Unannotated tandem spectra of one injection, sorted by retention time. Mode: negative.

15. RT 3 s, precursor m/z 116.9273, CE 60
Ion m/z	I
99.9244	100.00
100.9245	9.17
116.9272	15.38

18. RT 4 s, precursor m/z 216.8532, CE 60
Ion m/z	I
61.9870	91.02
63.0198	2.08
99.9245	36.40
100.9249	4.65
116.9273	3.61
124.8898	100.00

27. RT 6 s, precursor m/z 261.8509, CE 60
Ion m/z	I
61.9869	6.82
99.9244	100.00
103.9193	10.82
153.0005	6.99
199.2404	6.48
215.7585	5.78

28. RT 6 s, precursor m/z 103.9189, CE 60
Ion m/z	I
58.0789	5.25
68.9488	5.02
87.9240	87.70
103.9188	100.00

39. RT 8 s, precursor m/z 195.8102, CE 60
Ion m/z	I
61.9869	22.06
103.9189	100.00

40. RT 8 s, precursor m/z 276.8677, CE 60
Ion m/z	I
66.7085	59.47
67.9299	69.97
92.3444	97.85
93.9685	75.34
99.6359	85.30
115.1863	69.43
126.6565	84.47
138.7137	100.00
169.4008	73.29
249.6134	77.98

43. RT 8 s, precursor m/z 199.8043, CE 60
Ion m/z	I
55.6430	15.17
59.6019	13.95
61.9868	58.11
76.4442	13.71
114.9502	100.00
117.9502	14.21

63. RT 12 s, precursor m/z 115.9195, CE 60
Ion m/z	I
99.9244	100.00

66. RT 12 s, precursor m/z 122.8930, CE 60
Ion m/z	I
52.2120	15.95
53.4393	15.38
61.2986	20.68
63.4709	17.55
64.2477	17.21
75.5734	21.66
80.9163	20.42
87.9238	100.00
92.3420	30.15
101.9718	20.51

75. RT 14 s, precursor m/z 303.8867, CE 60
Ion m/z	I
50.5999	41.60
51.5811	38.94
59.5251	42.16
90.7317	49.41
92.3418	100.00
118.6338	46.12
143.8054	44.97

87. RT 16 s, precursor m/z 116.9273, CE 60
Ion m/z	I
99.9244	100.00
100.9245	11.53
116.9273	15.20

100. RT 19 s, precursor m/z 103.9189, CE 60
Ion m/z	I
51.4598	3.76
56.8379	3.94
58.8262	4.18
59.8409	4.34
67.8933	4.99
87.9238	81.49
92.3441	8.58
103.9188	100.00

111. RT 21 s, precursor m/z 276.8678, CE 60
Ion m/z	I
61.0351	45.63
61.9868	100.00
76.9884	41.60
81.9331	48.12
83.9657	42.87
96.1208	46.09
122.8926	47.41
195.0612	42.70

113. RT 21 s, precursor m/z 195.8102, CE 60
Ion m/z	I
61.9869	20.13
103.9188	100.00

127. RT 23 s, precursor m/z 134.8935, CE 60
Ion m/z	I
53.3128	81.04
57.5380	84.38
69.1650	81.94
81.0076	95.97
82.0488	85.01
112.3411	100.00

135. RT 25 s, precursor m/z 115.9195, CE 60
Ion m/z	I
99.9244	100.00

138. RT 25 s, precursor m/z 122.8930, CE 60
Ion m/z	I
50.5922	11.58
51.8679	11.68
56.9458	11.43
68.6599	11.82
75.5259	12.77
79.3499	13.83
80.3238	14.65
87.9238	100.00
88.2829	14.11
92.3430	28.20
105.9346	17.02
112.7038	15.55

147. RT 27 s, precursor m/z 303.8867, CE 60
Ion m/z	I
55.0518	100.00
69.0751	81.69
74.9530	94.34
256.9828	95.51

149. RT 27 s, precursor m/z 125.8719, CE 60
Ion m/z	I
51.4682	63.38
62.3155	59.08
84.2811	64.75
87.6569	67.09
92.3393	71.78
92.3444	100.00
122.4833	66.26

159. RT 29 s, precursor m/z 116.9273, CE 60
Ion m/z	I
99.9244	100.00
100.9246	8.06
116.9273	15.66

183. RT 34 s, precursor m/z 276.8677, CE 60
Ion m/z	I
51.0215	72.85
61.9867	89.70
63.9078	81.74
73.0132	71.58
126.9131	95.90
138.8878	97.17
142.1492	100.00
208.2533	91.50
229.7789	91.99

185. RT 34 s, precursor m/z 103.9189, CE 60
Ion m/z	I
57.5263	3.88
87.9240	69.87
90.5881	3.49
100.3706	4.39
103.9189	100.00

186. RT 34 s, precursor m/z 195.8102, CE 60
Ion m/z	I
61.9869	20.08
103.9189	100.00

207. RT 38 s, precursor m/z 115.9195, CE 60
Ion m/z	I
97.9296	2.29
99.9244	100.00

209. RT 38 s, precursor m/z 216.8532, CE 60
Ion m/z	I
61.9869	83.69
99.9243	25.83
123.8942	3.23
124.8899	100.00

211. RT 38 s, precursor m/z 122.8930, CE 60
Ion m/z	I
58.8664	13.99
61.4528	16.54
62.0606	16.55
69.8681	14.43
87.9237	100.00
104.6396	18.52

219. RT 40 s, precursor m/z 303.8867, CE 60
Ion m/z	I
50.6636	54.74
53.7994	58.01
54.3409	54.10
61.6779	52.39
64.7458	52.54
92.3413	100.00
102.3171	66.36
151.9366	61.33
219.6705	62.79
229.4314	63.43
235.4880	62.65
268.7379	63.82

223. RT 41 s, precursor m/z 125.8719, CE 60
Ion m/z	I
56.0363	74.17
56.8269	72.31
57.5248	85.64
61.3998	95.51
78.1881	100.00
105.2052	78.76
124.2322	87.70

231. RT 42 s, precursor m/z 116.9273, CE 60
Ion m/z	I
99.9244	100.00
100.9245	10.32
116.9272	15.86

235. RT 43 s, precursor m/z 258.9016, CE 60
Ion m/z	I
54.5866	58.40
72.2914	63.28
92.3435	100.00
96.9254	66.99
103.9187	94.92
116.0920	69.48

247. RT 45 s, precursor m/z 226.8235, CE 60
Ion m/z	I
61.9869	100.00
89.9238	17.50
104.9268	21.03
158.0765	19.64

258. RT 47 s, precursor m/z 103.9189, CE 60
Ion m/z	I
67.4434	4.02
71.6879	4.00
87.9239	48.39
90.3293	4.12
92.3430	5.52
103.9189	100.00

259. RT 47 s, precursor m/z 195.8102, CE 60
Ion m/z	I
61.9869	19.07
103.9189	100.00

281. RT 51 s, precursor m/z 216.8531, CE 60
Ion m/z	I
55.0076	2.20
61.9869	94.29
99.9243	32.59
116.9272	2.67
122.8929	3.88
123.8933	3.33
124.8899	100.00
125.8905	2.62
161.9000	2.46

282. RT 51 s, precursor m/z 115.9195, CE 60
Ion m/z	I
99.9244	100.00

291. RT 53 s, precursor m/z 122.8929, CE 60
Ion m/z	I
53.6708	17.88
59.1878	19.04
87.9237	100.00
92.3408	38.53
96.2600	21.03

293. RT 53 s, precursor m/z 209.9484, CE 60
Ion m/z	I
61.9870	100.00
92.3434	2.23

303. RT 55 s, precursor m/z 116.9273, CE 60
Ion m/z	I
99.9244	100.00
100.9245	9.89
116.9273	14.97

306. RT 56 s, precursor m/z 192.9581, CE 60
Ion m/z	I
61.9869	100.00

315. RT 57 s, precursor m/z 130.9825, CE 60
Ion m/z	I
58.9975	4.40
61.9870	34.08
74.9924	100.00
75.9931	9.71
102.9873	12.68

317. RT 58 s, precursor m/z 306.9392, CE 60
Ion m/z	I
61.9869	100.00

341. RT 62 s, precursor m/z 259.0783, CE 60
Ion m/z	I
51.0799	54.15
53.0124	47.51
55.0095	46.56
71.0858	48.34
74.9924	100.00
114.9872	55.52
129.9986	87.50
187.8960	57.86

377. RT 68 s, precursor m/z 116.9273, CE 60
Ion m/z	I
99.9244	100.00
100.9245	9.31
116.9273	14.37

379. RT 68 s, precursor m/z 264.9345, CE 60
Ion m/z	I
61.9868	100.00
78.3644	81.25
89.6340	86.08
92.3400	80.52
249.7071	72.66

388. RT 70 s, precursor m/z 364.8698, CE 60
Ion m/z	I
61.9869	100.00
64.7498	33.52
70.7761	42.21
94.6438	41.75
134.5671	38.13
135.6093	37.92
160.1773	41.21
238.8161	37.35

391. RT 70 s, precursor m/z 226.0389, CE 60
Ion m/z	I
79.9557	9.35
80.9637	100.00
102.9873	12.42

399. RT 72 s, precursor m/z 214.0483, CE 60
Ion m/z	I
59.7924	3.09
62.7709	3.44
66.3532	3.10
69.4265	3.27
71.8960	3.58
74.4306	3.89
78.9575	100.00
115.7120	3.49

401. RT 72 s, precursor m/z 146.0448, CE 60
Ion m/z	I
52.8977	3.96
59.0123	4.00
61.9868	22.72
74.0231	7.19
74.0918	4.64
87.9237	5.29
102.0546	100.00
128.0343	8.75
130.8405	4.65

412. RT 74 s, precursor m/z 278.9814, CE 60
Ion m/z	I
52.3423	60.89
59.5588	65.53
68.3952	63.62
68.3993	75.63
79.9560	96.19
80.9636	100.00
108.6986	88.57
114.3873	94.19
121.6227	81.79
171.2056	86.18

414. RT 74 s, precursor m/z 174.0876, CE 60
Ion m/z	I
83.0595	5.92
131.0814	100.00
132.0843	4.67
152.8914	2.91

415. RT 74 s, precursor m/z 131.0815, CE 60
Ion m/z	I
61.3489	42.80
61.3528	43.02
62.9559	44.17
64.8665	42.65
88.0389	100.00
131.0817	57.81

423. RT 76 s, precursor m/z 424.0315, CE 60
Ion m/z	I
84.0438	62.99
99.9243	100.00
286.3569	62.01
416.3954	59.52

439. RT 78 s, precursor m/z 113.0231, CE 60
Ion m/z	I
55.0174	100.00
57.0330	35.91
65.9264	21.19
92.3430	23.41

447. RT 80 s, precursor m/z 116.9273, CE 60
Ion m/z	I
99.9244	100.00
100.9245	9.15
116.9273	16.35

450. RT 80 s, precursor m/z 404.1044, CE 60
Ion m/z	I
61.9869	100.00

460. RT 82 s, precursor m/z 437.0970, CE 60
Ion m/z	I
78.9570	2.11
79.9559	66.55
94.9794	100.00
99.9246	2.26
317.9797	2.00

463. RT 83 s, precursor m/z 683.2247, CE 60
Ion m/z	I
55.0175	6.26
58.0044	4.03
59.0124	100.00
69.0330	5.42
71.0124	48.78
72.9915	5.81
73.0278	18.31
83.0125	6.46
85.0280	6.82
123.9003	3.88
375.2424	4.63
462.0631	5.03

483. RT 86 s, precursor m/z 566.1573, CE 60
Ion m/z	I
61.9869	100.00

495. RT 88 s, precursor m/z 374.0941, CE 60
Ion m/z	I
61.9869	100.00

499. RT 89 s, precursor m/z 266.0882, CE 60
Ion m/z	I
59.0124	47.00
61.9868	45.34
79.9558	50.44
80.9636	100.00

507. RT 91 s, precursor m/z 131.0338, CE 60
Ion m/z	I
50.2192	18.65
57.5466	17.42
57.6404	19.04
61.9869	19.85
65.8275	16.87
68.6168	18.54
72.8921	16.96
75.7035	17.33
77.2169	18.20
84.5629	16.87
92.3385	34.64
92.3448	100.00

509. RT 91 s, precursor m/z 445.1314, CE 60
Ion m/z	I
61.9869	100.00
75.0036	2.12
77.0888	2.20
96.9344	2.16
137.8310	2.39

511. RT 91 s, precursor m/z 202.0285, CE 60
Ion m/z	I
52.4348	3.15
79.9560	100.00
80.9637	20.13
164.6999	4.82
193.5807	4.52

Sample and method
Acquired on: Thermo Q Exactive Orbitrap
Preparation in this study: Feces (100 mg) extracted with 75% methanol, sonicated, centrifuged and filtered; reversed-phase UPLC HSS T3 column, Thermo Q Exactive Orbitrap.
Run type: pooled QC
Run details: chromatography: Reversed phase; ACQUITY UPLC HSS T3 (100 x 2.1mm, 1.8um); material: Feces; duration: 2 weeks
Study: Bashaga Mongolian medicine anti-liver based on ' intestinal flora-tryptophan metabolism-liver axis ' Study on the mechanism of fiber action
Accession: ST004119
